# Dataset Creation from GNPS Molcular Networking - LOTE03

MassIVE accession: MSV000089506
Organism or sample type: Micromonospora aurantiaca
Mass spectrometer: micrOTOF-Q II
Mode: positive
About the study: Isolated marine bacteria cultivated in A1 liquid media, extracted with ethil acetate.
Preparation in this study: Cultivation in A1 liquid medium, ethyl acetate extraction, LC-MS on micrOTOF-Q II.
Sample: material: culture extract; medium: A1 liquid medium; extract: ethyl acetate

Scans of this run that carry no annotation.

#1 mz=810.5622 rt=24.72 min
mz           rel_int
=========================
270.147      1104
335.238      1088
355.265      1166
377.236      1135
456.265      2419
743.535      914
779.546      851
793.534      1293
794.526      2600
810.571      10000

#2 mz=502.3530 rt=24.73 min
mz           rel_int
=========================
91.051       852
103.043      1288
133.089      1559
273.216      891
291.235      3689
292.239      1065
335.258      968
482.387      1887
484.307      852
500.405      10000

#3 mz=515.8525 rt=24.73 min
mz           rel_int
=========================
355.301      4946
364.269      5054
378.285      10000
392.288      9547
393.306      7312
452.314      5742
453.309      2500
480.354      5796
481.347      3349
514.313      6888

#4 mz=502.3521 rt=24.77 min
mz           rel_int
=========================
103.058      1876
119.082      2766
121.064      3103
133.088      2537
291.231      10000
292.240      2983
309.198      2010
335.260      2537
397.244      2362
500.389      4844

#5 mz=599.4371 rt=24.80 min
mz           rel_int
=========================
343.199      2441
344.203      1329
361.204      1147
383.333      1825
384.316      1729
571.429      2190
572.475      1152
581.433      10000
582.438      3201
599.441      9717

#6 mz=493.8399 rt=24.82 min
mz           rel_int
=========================
107.094      10000
121.059      8660
273.106      5977
277.036      7195
360.204      5977
408.172      7076
441.362      6706
457.345      6462
475.322      6831
491.345      7320

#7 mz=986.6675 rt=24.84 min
mz           rel_int
=========================
133.098      819
273.231      603
289.252      1027
291.239      1818
292.243      1111
400.991      574
421.285      763
970.654      734
973.664      603
986.681      10000

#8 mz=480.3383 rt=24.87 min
mz           rel_int
=========================
103.055      1322
121.064      2896
133.090      2512
291.230      10000
292.242      1465
335.258      1509
341.186      1487
341.307      4382
459.274      1597
478.282      1476

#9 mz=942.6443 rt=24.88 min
mz           rel_int
=========================
105.072      2417
291.229      6587
377.227      5923
455.695      3032
467.366      4075
704.387      2512
799.315      2844
883.363      2512
926.597      4170
927.617      10000

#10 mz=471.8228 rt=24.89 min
mz           rel_int
=========================
291.223      6304
324.285      2881
378.296      2935
401.428      2935
428.279      2935
428.408      2935
435.255      4077
435.380      3369
437.274      3804
469.356      10000

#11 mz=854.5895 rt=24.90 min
mz           rel_int
=========================
291.233      4436
292.249      4006
377.221      2417
467.385      3013
481.233      2549
698.333      2683
838.578      10000
839.377      2450
839.582      4106
854.585      9106

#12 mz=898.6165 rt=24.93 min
mz           rel_int
=========================
291.229      10000
293.247      3970
354.238      4485
455.289      4338
457.278      4631
813.355      3750
842.313      4119
882.610      5737
883.600      8677
884.634      6470

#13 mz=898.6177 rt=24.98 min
mz           rel_int
=========================
133.090      1801
300.120      4014
442.258      1525
455.294      1175
456.276      10000
457.278      4612
467.386      3762
468.380      2563
882.597      1700
883.599      2837

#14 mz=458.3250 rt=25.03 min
mz           rel_int
=========================
103.049      1443
121.066      2336
291.227      6304
292.232      1010
300.125      7153
301.132      1403
315.182      1931
341.188      1045
456.284      10000
456.442      6016

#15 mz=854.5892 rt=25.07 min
mz           rel_int
=========================
121.066      686
133.079      563
273.218      663
291.236      2632
292.234      1263
837.559      1322
838.562      6631
839.564      2408
840.575      570
854.590      10000

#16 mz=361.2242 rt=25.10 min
mz           rel_int
=========================
97.062       1272
99.048       1873
105.032      3675
148.052      1590
303.148      1343
319.209      1803
327.253      10000
342.269      1520
345.166      1590
359.213      1413

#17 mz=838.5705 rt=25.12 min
mz           rel_int
=========================
335.241      2106
336.234      1367
353.253      4595
354.255      4109
371.258      10000
372.265      5215
373.268      1290
821.540      2346
822.550      5024
823.563      1283

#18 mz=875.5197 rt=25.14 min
mz           rel_int
=========================
117.081      6572
307.076      6431
318.120      7715
369.223      6284
387.252      6572
423.218      8569
436.282      6284
440.278      6714
447.277      10000
454.331      6284

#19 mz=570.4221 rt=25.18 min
mz           rel_int
=========================
149.035      2690
227.194      1523
271.220      1571
279.157      2203
301.148      2136
359.287      2375
436.254      1407
553.399      10000
554.399      2595
570.429      9502

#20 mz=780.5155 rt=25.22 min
mz           rel_int
=========================
103.039      1073
117.091      507
291.233      974
349.248      360
464.274      309
540.381      342
591.512      272
763.494      882
764.487      422
780.512      10000

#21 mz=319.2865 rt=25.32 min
mz           rel_int
=========================
106.065      5345
109.125      6030
115.076      5482
125.088      7264
133.079      5482
261.061      5482
265.257      5755
293.199      6716
304.129      5345
317.196      10000

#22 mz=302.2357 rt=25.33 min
mz           rel_int
=========================
91.051       1356
95.083       2507
105.076      2480
107.082      1608
109.105      4026
119.084      842
123.117      970
137.101      812
285.205      10000
286.209      2605

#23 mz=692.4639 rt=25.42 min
mz           rel_int
=========================
103.039      1429
121.069      208
279.139      263
291.232      677
335.264      383
549.290      389
675.433      1805
676.459      770
690.489      242
692.464      10000

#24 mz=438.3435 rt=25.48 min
mz           rel_int
=========================
95.084       10000
105.065      4857
109.115      5048
227.209      4905
296.312      4096
400.288      4478
405.337      4571
421.350      4523
422.336      4430
436.319      4287

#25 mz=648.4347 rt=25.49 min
mz           rel_int
=========================
103.039      1852
291.232      1234
292.231      418
335.256      924
505.267      1262
506.264      583
631.410      2365
632.413      1031
646.351      381
648.436      10000

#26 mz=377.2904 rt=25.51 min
mz           rel_int
=========================
100.075      1356
287.249      981
297.146      958
318.241      1122
335.235      981
340.333      1005
358.295      1402
363.298      2430
375.128      1543
375.245      10000

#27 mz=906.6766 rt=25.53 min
mz           rel_int
=========================
117.088      4600
363.342      3467
423.319      10000
476.286      4399
477.277      4133
507.270      3867
508.264      4399
679.317      3733
772.502      3999
891.674      3333

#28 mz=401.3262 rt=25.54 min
mz           rel_int
=========================
93.069       746
95.081       1331
105.070      609
107.081      893
277.220      6406
278.207      503
295.227      8281
296.235      1842
365.307      3970
399.278      10000

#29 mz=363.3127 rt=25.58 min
mz           rel_int
=========================
92.053       6810
128.059      5941
257.163      5798
269.219      5941
277.208      8548
295.261      10000
298.290      6667
329.244      6810
346.112      9707
348.261      6230

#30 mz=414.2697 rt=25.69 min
mz           rel_int
=========================
271.154      4541
272.169      560
291.229      302
389.214      338
395.306      325
396.253      1317
397.281      460
398.292      368
412.325      263
414.268      10000

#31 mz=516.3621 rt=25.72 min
mz           rel_int
=========================
103.038      5430
121.068      1066
291.233      3894
309.169      2452
335.206      1243
355.283      1837
373.194      10000
374.197      3462
498.311      1195
499.324      3442

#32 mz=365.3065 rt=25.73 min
mz           rel_int
=========================
95.088       2087
133.088      2185
276.199      10000
277.216      4854
295.242      3203
331.171      2379
347.304      2281
349.301      6455
350.280      5776
363.260      5293

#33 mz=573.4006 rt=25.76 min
mz           rel_int
=========================
273.212      2136
291.236      7935
292.236      3374
297.240      10000
335.247      4004
423.312      2476
447.263      5508
528.390      2427
529.377      4028
571.335      3374

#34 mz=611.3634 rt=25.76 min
mz           rel_int
=========================
333.198      136
397.268      127
413.338      137
431.355      507
432.368      295
575.466      133
594.392      154
608.376      165
609.376      355
611.358      10000

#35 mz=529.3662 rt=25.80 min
mz           rel_int
=========================
272.162      2920
291.232      10000
305.258      3267
384.320      3516
403.242      5396
475.323      5273
493.356      2722
511.394      4456
526.365      3984
529.360      5620

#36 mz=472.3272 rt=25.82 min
mz           rel_int
=========================
265.153      786
283.155      546
283.261      10000
284.266      2001
288.171      469
291.226      528
303.247      475
329.159      3545
470.295      1597
470.456      2277

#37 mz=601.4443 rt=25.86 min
mz           rel_int
=========================
291.226      6958
349.261      8662
359.204      4536
529.363      4690
565.411      4331
582.448      5410
583.453      10000
585.421      5361
587.410      4846
599.463      7524

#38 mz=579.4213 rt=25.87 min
mz           rel_int
=========================
270.142      5588
291.225      10000
297.240      4924
351.191      5734
355.262      5146
356.255      5073
441.330      6103
442.323      6911
577.312      8379
577.457      8087

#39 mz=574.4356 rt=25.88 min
mz           rel_int
=========================
291.230      1932
292.221      865
297.240      4553
301.147      839
335.246      1023
403.227      1792
414.271      1189
529.380      1827
530.389      1163
574.435      10000

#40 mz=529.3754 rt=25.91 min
mz           rel_int
=========================
273.143      8960
291.230      10000
359.204      9614
373.263      3552
374.271      4253
403.233      5181
485.349      6880
511.376      5771
526.407      4028
527.460      4614

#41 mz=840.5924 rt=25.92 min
mz           rel_int
=========================
355.269      9868
356.274      9165
371.254      5459
372.266      2820
373.265      7622
374.271      3970
423.295      4648
823.541      3499
824.577      10000
825.566      4934

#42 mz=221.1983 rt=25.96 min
mz           rel_int
=========================
94.044       1691
95.084       6045
96.088       1744
103.058      3167
105.069      10000
107.093      4910
109.102      2607
111.084      2051
119.088      2788
121.102      2230

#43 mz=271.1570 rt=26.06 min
mz           rel_int
=========================
91.058       2917
93.069       9165
103.053      1250
113.107      10000
120.880      5625
202.076      6665

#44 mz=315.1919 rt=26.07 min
mz           rel_int
=========================
93.069       9683
105.085      6509
108.091      8569
131.095      6665
263.216      5874
271.233      7300
276.186      6826
296.171      10000
296.364      6348
299.223      7144

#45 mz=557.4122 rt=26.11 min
mz           rel_int
=========================
101.069      4629
105.058      3830
264.271      3830
291.227      8193
371.220      5053
417.214      7235
423.306      5905
540.320      3885
542.379      4364
555.337      10000

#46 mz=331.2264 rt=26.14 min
mz           rel_int
=========================
92.073       299
103.015      299
107.088      468
109.096      393
121.101      536
279.217      312
312.298      1335
313.287      699
315.241      443
331.225      10000

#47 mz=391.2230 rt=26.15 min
mz           rel_int
=========================
91.046       4701
111.041      3845
114.082      5727
124.080      5214
274.180      3931
282.080      4273
283.252      4530
349.181      4530
352.120      3760
389.231      10000

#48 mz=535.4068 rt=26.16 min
mz           rel_int
=========================
105.065      4952
117.085      7015
349.248      5191
398.213      6633
400.339      9083
401.320      4324
465.329      6490
516.358      4565
532.448      4181
533.454      10000

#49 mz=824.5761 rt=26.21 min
mz           rel_int
=========================
261.218      778
305.249      577
423.311      1313
428.284      552
521.325      552
807.361      778
807.571      686
808.560      2871
809.550      737
824.570      10000

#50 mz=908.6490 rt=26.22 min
mz           rel_int
=========================
311.169      6069
397.241      5713
423.318      7383
424.065      5479
446.377      5713
447.311      5356
467.319      6787
529.044      6191
817.582      5835
895.567      10000

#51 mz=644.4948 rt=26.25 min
mz           rel_int
=========================
283.116      499
307.185      525
309.205      495
371.228      657
415.255      508
459.284      10000
460.290      2522
461.277      491
627.460      930
642.404      785

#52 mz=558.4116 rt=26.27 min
mz           rel_int
=========================
300.152      8557
309.188      10000
349.262      10000
353.211      6781
371.230      8308
424.313      6948
540.414      9745
541.386      9068
542.444      6781
556.364      9578

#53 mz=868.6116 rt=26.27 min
mz           rel_int
=========================
303.181      4404
330.190      4312
333.655      4221
350.760      5044
423.302      10000
440.455      4036
494.283      4404
852.589      4771
853.356      4587
868.624      4036

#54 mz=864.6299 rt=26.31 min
mz           rel_int
=========================
126.058      3088
279.215      4160
301.274      3020
313.276      3757
389.278      3557
575.307      6914
578.386      3289
848.590      7651
849.601      10000
851.578      5234

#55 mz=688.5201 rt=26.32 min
mz           rel_int
=========================
309.197      644
371.239      772
393.303      1084
503.310      10000
504.318      4336
505.311      596
671.468      942
675.473      3584
686.430      1321
688.523      8833

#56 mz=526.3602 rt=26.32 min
mz           rel_int
=========================
309.258      2074
315.154      1299
337.247      1416
355.265      10000
356.261      2998
373.274      6978
374.279      1960
523.309      1343
524.326      1051
524.520      938

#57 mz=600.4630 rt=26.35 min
mz           rel_int
=========================
293.176      2710
294.177      591
327.203      617
371.211      1138
411.356      622
415.252      10000
416.261      2233
440.291      578
551.349      989
600.471      3179

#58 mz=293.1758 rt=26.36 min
mz           rel_int
=========================
93.031       460
107.066      1356
111.044      482
121.034      10000
122.039      238
149.025      7505
151.040      414
276.117      346
276.270      295
291.248      703

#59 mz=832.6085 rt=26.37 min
mz           rel_int
=========================
101.062      10000
102.057      8461
303.149      4023
303.288      3136
334.223      3373
420.308      4438
483.345      3669
815.544      3789
817.596      7812
819.603      5386

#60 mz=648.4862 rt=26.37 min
mz           rel_int
=========================
305.248      1799
315.162      949
331.254      1088
459.277      1285
460.297      1502
491.290      2972
631.441      10000
632.449      3841
645.489      1648
646.491      1285
